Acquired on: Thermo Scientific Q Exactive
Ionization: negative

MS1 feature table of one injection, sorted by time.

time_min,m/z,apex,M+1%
12.33,370.933,2.2e5,-
12.33,156.027,2.2e5,-
12.33,401.115,2.2e5,-
12.33,301.151,1.6e5,-
12.33,372.165,1.2e5,-
12.33,183.994,1.2e5,-
12.33,185.051,9.5e4,-
12.33,246.065,8.8e4,-
12.33,170.082,7.8e4,-
12.33,224.054,7.6e4,-
12.33,326.097,7.3e4,-
12.33,185.029,7.0e4,-
12.33,128.004,7.0e4,-
12.33,91.003,4.3e4,-
12.35,118.000,4.6e5,-
12.35,327.088,1.9e5,-
12.35,116.032,1.6e5,-
12.35,402.107,1.4e5,-
12.35,138.067,9.5e4,-
12.35,407.136,8.9e4,-
12.35,378.911,8.5e4,-
12.35,217.029,8.3e4,-
12.35,112.040,7.8e4,-
12.35,258.073,6.6e4,-
12.35,89.016,6.0e4,-
12.37,200.020,1.6e5,-
12.37,201.071,1.2e5,-
12.37,185.123,7.7e4,-
12.40,91.058,3.0e5,-
12.40,225.054,2.8e5,-
12.40,89.015,2.3e5,-
12.40,223.155,2.2e5,-
12.40,119.035,2.1e5,-
12.40,113.024,1.8e5,-
12.40,71.013,1.6e5,-
12.40,214.072,1.5e5,-
12.40,277.087,1.5e5,-
12.40,128.071,1.2e5,-
12.40,93.038,1.1e5,-
12.40,168.066,1.0e5,-
12.40,120.038,5.4e4,-
12.42,117.033,4.6e5,-
12.42,316.170,3.9e5,-
12.42,105.072,3.8e5,-
12.42,239.077,3.7e5,-
12.42,77.015,3.5e5,-
12.42,74.004,3.2e5,-
12.42,371.386,3.0e5,-
12.42,149.112,2.9e5,-
12.42,215.033,2.7e5,-
12.42,281.107,2.7e5,-
12.42,365.146,2.6e5,-
12.42,88.039,2.6e5,-
12.42,365.139,2.1e5,-
12.42,232.076,2.1e5,-
12.42,564.233,2.0e5,-
12.42,76.028,1.8e5,-
12.42,275.108,1.8e5,-
12.42,413.115,1.7e5,-
12.42,105.004,1.6e5,-
12.42,453.162,1.5e5,-
12.42,350.155,1.4e5,-
12.42,148.998,1.3e5,-
12.42,136.102,1.2e5,-
12.42,236.105,1.2e5,-
12.42,380.152,1.1e5,-
12.42,353.149,1.1e5,-
12.42,147.048,1.1e5,-
12.42,134.047,1.1e5,-
12.42,85.029,1.1e5,-
12.42,230.078,1.1e5,-
12.42,484.243,9.3e4,-
12.42,154.123,8.8e4,-
12.42,397.156,8.5e4,-
12.42,242.052,7.8e4,-
12.42,331.182,7.8e4,-
12.42,73.048,7.7e4,-
12.42,150.056,7.4e4,-
12.42,274.087,6.4e4,-
12.44,182.066,4.6e5,-
12.44,186.077,4.0e5,-
12.44,367.153,3.0e5,-
12.44,120.045,2.8e5,-
12.44,430.177,2.3e5,-
12.44,86.051,2.2e5,-
12.44,278.117,1.9e5,-
12.44,165.059,1.8e5,-
12.44,229.066,1.7e5,-
12.44,116.034,1.7e5,-
12.44,261.092,1.7e5,-
12.44,219.009,1.7e5,-
12.44,317.117,1.6e5,-
12.44,242.087,1.2e5,-
12.44,287.090,1.0e5,-
12.44,279.058,9.8e4,-
12.44,343.065,9.1e4,-
12.44,107.053,4.7e4,-
12.46,104.062,3.8e5,-
12.46,219.046,2.5e5,-
12.46,564.224,2.2e5,-
12.46,107.042,1.8e5,-
12.46,130.041,1.7e5,-
12.46,368.149,1.1e5,-
12.46,121.041,8.8e4,-
12.49,166.996,4.5e5,-
12.49,369.153,3.8e5,-
12.49,243.090,3.4e5,-
12.49,381.149,3.2e5,-
12.49,183.993,2.9e5,-
12.49,370.930,2.5e5,-
12.49,99.027,2.1e5,-
12.49,232.085,2.1e5,-
12.49,377.138,1.8e5,-
12.49,159.077,1.8e5,-
12.49,211.072,1.6e5,-
12.49,222.057,1.6e5,-
12.49,143.035,1.4e5,-
12.49,143.071,1.4e5,-
12.49,373.125,1.2e5,-
12.49,116.034,9.9e4,-
12.49,138.056,9.2e4,-
12.49,308.128,9.1e4,-
12.49,89.991,8.9e4,-
12.49,251.097,8.8e4,-
12.49,243.971,8.5e4,-
12.49,345.161,8.0e4,-
12.49,142.051,7.9e4,-
12.49,161.035,4.5e4,-
12.51,77.015,4.2e5,-
12.51,267.079,3.8e5,-
12.51,479.259,3.6e5,20
12.51,245.222,3.5e5,-
12.51,121.032,2.8e5,-
12.51,222.943,2.3e5,-
12.51,221.159,2.2e5,-
12.51,228.082,2.2e5,-
12.51,246.103,1.7e5,-
12.51,123.092,1.6e5,-
12.51,167.135,1.5e5,-
12.51,161.045,1.5e5,-
12.51,105.072,1.4e5,-
12.51,307.113,1.3e5,-
12.51,86.024,1.1e5,-
12.51,149.114,1.1e5,-
12.51,378.908,1.0e5,-
12.51,199.055,1.0e5,-
12.51,563.229,8.4e4,-
12.51,136.040,8.1e4,-
12.51,305.023,7.8e4,-
12.53,183.060,3.5e5,-
12.53,134.036,1.5e5,-
12.53,116.025,1.1e5,-
12.53,222.059,1.1e5,-
12.53,159.085,1.0e5,-
12.53,402.161,1.0e5,-
12.53,134.047,1.0e5,-
12.53,270.092,9.0e4,-
12.53,233.154,9.0e4,-
12.53,119.045,8.2e4,-
12.53,73.996,7.6e4,-
12.53,180.041,7.0e4,-
12.53,395.105,6.4e4,-
12.53,103.003,5.9e4,-
12.56,72.993,3.4e5,-
12.56,152.046,2.2e5,-
12.56,137.027,1.5e5,-
12.56,379.379,1.2e5,-
12.56,174.037,1.1e5,-
12.56,156.066,1.0e5,-
12.56,165.050,8.4e4,-
12.56,150.002,8.1e4,-
12.56,106.013,6.9e4,-
12.56,213.186,6.4e4,-
12.56,282.111,5.7e4,-
12.56,357.109,5.2e4,-
12.56,168.071,5.1e4,-
12.56,220.153,4.8e4,-
12.58,92.007,4.3e5,-
12.58,244.976,3.5e5,-
12.58,212.068,3.1e5,-
12.58,152.055,1.6e5,-
12.58,74.015,1.0e5,-
12.58,88.004,8.2e4,-
12.58,185.113,6.9e4,-
12.58,144.066,6.8e4,-
12.58,157.050,5.9e4,-
12.58,116.035,5.7e4,-
12.58,145.070,4.8e4,-
12.58,130.051,4.7e4,-
12.58,175.984,4.6e4,-
12.58,267.000,4.4e4,-
12.60,243.082,1.7e5,-
12.60,256.236,8.5e4,-
12.60,196.073,7.4e4,-
12.60,118.030,5.3e4,-
12.63,262.123,1.6e5,-
12.63,219.009,1.2e5,-
12.63,168.041,1.0e5,-
12.63,108.029,1.0e5,-
12.63,166.026,8.3e4,-
12.63,376.142,4.6e4,-
12.63,137.035,4.3e4,-
12.65,143.023,3.4e5,-
12.65,322.144,1.1e5,-
12.65,298.099,1.1e5,-
12.65,226.083,7.9e4,-
12.65,248.198,7.3e4,-
12.65,331.096,7.1e4,-
12.65,106.041,6.9e4,-
12.65,379.384,6.9e4,-
12.65,134.866,4.7e4,-
12.65,325.118,4.5e4,-
12.67,220.948,3.0e5,-
12.67,393.141,1.6e5,-
12.67,158.939,8.9e4,-
12.67,207.058,8.0e4,-
12.67,376.135,5.1e4,-
12.67,181.009,4.6e4,-
12.70,244.113,4.7e5,-
12.70,197.039,1.9e5,-
12.70,132.868,1.2e5,-
12.70,475.133,6.1e4,-
12.70,116.112,5.7e4,-
12.70,183.004,5.0e4,-
12.70,262.069,4.7e4,-
12.70,120.987,4.4e4,-
12.70,119.009,4.4e4,-
12.72,116.972,1.8e5,-
12.72,289.050,1.2e5,-
12.72,140.963,7.8e4,-
12.72,377.130,7.8e4,-
12.72,346.116,6.3e4,-
12.72,147.039,5.2e4,-
12.74,245.043,2.5e5,-
12.74,285.001,1.2e5,-
12.74,392.141,5.5e4,-
12.79,234.048,2.2e5,-
12.79,135.971,1.7e5,-
12.79,219.037,1.2e5,-
12.79,86.025,8.4e4,-
12.79,173.082,7.1e4,-
12.79,236.045,6.9e4,-
12.79,118.969,6.4e4,-
12.79,233.053,4.4e4,-
12.82,184.997,8.7e4,-
12.82,220.949,5.5e4,-
12.84,186.103,2.6e5,-
12.84,102.056,1.1e5,-
12.84,141.071,6.9e4,-
12.84,130.135,4.3e4,-
12.86,261.067,3.1e5,-
12.86,112.985,1.2e5,-
12.86,246.056,1.0e5,-
12.86,119.947,8.5e4,-
12.86,116.035,5.3e4,-
12.96,105.989,4.3e5,-
13.01,77.015,2.4e5,-
13.03,140.964,7.9e4,-
13.11,359.125,2.7e5,20
13.11,197.054,1.3e5,-
13.11,301.135,9.5e4,-
13.11,381.107,4.3e4,-
13.13,154.947,2.3e5,-
13.13,200.029,1.0e5,-
13.13,97.041,9.7e4,-
13.13,116.035,5.1e4,-
13.18,145.014,3.0e5,-
13.18,141.070,1.0e5,-
13.18,159.066,5.9e4,-
13.21,357.109,1.5e5,22
13.23,116.035,4.3e4,-
13.26,99.006,3.4e5,-
13.26,115.004,2.3e5,-
13.26,132.982,1.6e5,-
13.26,127.001,4.3e4,-
13.28,181.009,1.5e5,-
13.28,140.963,9.7e4,-
13.31,143.991,1.8e5,-
13.31,223.020,1.7e5,-
13.31,299.006,1.5e5,-
13.31,204.970,1.4e5,-
13.31,246.981,1.4e5,-
13.31,283.028,1.4e5,-
13.31,256.995,1.2e5,-
13.31,90.971,7.6e4,-
13.31,381.009,6.3e4,-
13.31,365.031,5.3e4,-
13.31,263.012,5.1e4,-
13.31,338.998,5.0e4,-
13.31,270.942,4.9e4,-
13.31,173.957,4.9e4,-
13.31,286.974,4.8e4,-
13.33,313.931,9.4e4,-
13.33,236.971,5.4e4,-
13.35,232.979,9.0e4,-
13.35,220.996,4.7e4,-
13.38,145.050,2.8e5,-
13.38,358.043,5.0e4,-
13.38,186.052,4.5e4,-
13.40,234.976,1.4e5,-
13.40,282.057,1.1e5,-
13.40,222.036,1.1e5,-
13.40,342.065,6.0e4,-
13.40,298.022,4.3e4,-
13.43,88.040,1.8e5,-
13.43,140.964,7.7e4,-
13.43,145.062,6.9e4,-
13.43,174.008,6.9e4,-
13.45,201.071,1.6e5,-
13.45,190.037,1.5e5,-
13.45,341.094,1.4e5,-
13.45,216.019,1.1e5,-
13.45,260.062,1.0e5,-
13.45,250.981,9.5e4,-
13.45,275.056,9.0e4,-
13.45,149.944,7.9e4,-
13.45,178.006,6.2e4,-
13.45,476.117,5.1e4,-
13.45,275.065,4.8e4,-
13.45,422.113,4.8e4,-
13.45,303.055,4.4e4,-
13.47,202.026,2.1e5,-
13.47,276.040,1.5e5,-
13.47,400.131,1.4e5,17
13.47,171.066,8.2e4,-
13.47,317.129,7.6e4,-
13.47,394.114,6.1e4,-
13.47,196.061,5.6e4,-
13.47,188.056,5.5e4,-
13.47,417.080,4.8e4,-
13.50,303.131,1.9e5,-
13.50,176.009,1.6e5,-
13.50,119.048,1.5e5,-
13.50,218.006,1.4e5,-
13.50,398.123,1.0e5,-
13.50,302.119,5.8e4,-
13.52,77.015,2.5e5,-
13.52,350.122,2.1e5,-
13.52,162.068,2.0e5,-
13.52,385.131,1.8e5,-
13.52,285.120,1.7e5,-
13.52,304.052,1.6e5,-
13.52,294.013,1.4e5,-
13.52,237.109,1.3e5,-
13.52,349.119,1.0e5,-
13.52,441.193,8.8e4,-
13.52,427.164,8.7e4,-
13.52,316.052,8.1e4,-
13.52,200.041,7.0e4,-
13.52,201.057,6.4e4,-
13.52,161.045,6.2e4,-
13.52,425.123,4.7e4,-
13.52,368.127,4.6e4,-
13.55,127.897,2.9e5,-
13.55,249.016,2.2e5,-
13.55,147.946,1.7e5,-
13.55,338.004,1.4e5,-
13.55,319.099,9.0e4,-
13.55,212.834,5.5e4,-
13.55,283.097,5.5e4,-
13.55,233.991,5.4e4,-
13.55,380.051,4.9e4,-
13.55,127.040,4.6e4,-
13.57,305.079,3.3e5,9
13.57,281.073,1.5e5,-
13.57,293.016,1.3e5,25
13.57,376.110,1.2e5,-
13.57,335.077,8.1e4,-
13.57,446.118,7.3e4,-
13.57,286.042,7.1e4,-
13.57,369.993,6.8e4,-
13.57,293.028,6.8e4,-
13.57,75.029,4.7e4,-
13.57,335.062,4.7e4,-
13.57,100.040,4.2e4,-
13.59,196.994,2.8e5,-
13.59,215.837,2.0e5,-
13.59,246.041,1.5e5,-
13.59,217.836,9.1e4,-
13.59,221.030,8.6e4,-
13.59,202.033,6.7e4,-
13.59,214.833,5.8e4,-
13.59,103.957,4.7e4,-
13.62,160.025,1.8e5,-
13.62,94.030,1.6e5,-
13.62,158.043,1.1e5,-
13.62,332.111,7.7e4,-
13.62,116.035,7.6e4,-
13.62,147.030,6.7e4,-
13.62,256.086,6.7e4,-
13.64,182.009,2.0e5,-
13.64,74.045,1.0e5,-
13.64,214.039,8.2e4,-
13.64,232.924,5.0e4,-
13.64,75.029,4.4e4,-
13.66,195.088,3.5e5,-
13.66,208.934,1.2e5,-
13.66,146.908,8.6e4,-
13.69,92.975,2.8e5,-
13.69,334.177,2.0e5,15
